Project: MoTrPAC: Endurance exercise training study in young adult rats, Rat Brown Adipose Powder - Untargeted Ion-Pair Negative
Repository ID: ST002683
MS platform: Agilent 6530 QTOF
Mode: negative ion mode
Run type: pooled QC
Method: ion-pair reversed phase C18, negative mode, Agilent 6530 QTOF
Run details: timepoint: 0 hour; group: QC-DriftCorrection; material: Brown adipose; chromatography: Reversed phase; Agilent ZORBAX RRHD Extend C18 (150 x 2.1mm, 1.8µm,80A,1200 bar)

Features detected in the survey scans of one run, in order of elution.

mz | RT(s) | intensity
945.489 | 1036 | 5.1e3
1030.467 | 1036 | 2.2e3
833.554 | 1037 | 1.9e3
463.289 | 1038 | 1.0e4
606.381 | 1038 | 8.1e3
621.400 | 1038 | 5.0e3
446.331 | 1038 | 4.5e3
373.311 | 1038 | 2.9e3
590.446 | 1038 | 2.0e3
860.596 | 1038 | 1.8e3
684.397 | 1039 | 6.1e3
313.169 | 1039 | 2.5e3
860.547 | 1039 | 2.3e3
794.579 | 1040 | 2.6e3
862.629 | 1040 | 2.3e3
472.347 | 1041 | 6.5e3
863.577 | 1041 | 3.3e3
477.306 | 1041 | 2.1e3
861.567 | 1042 | 5.0e3
736.524 | 1042 | 4.8e3
783.547 | 1045 | 2.4e3
989.507 | 1045 | 2.0e3
879.573 | 1046 | 3.6e3
862.571 | 1046 | 2.9e3
878.656 | 1046 | 2.1e3
840.575 | 1047 | 3.8e3
861.624 | 1047 | 2.6e3
886.591 | 1047 | 2.5e3
875.549 | 1047 | 2.4e3
864.604 | 1048 | 6.6e3
335.296 | 1048 | 4.1e3
652.597 | 1048 | 3.9e3
887.581 | 1048 | 2.6e3
943.587 | 1049 | 5.0e3
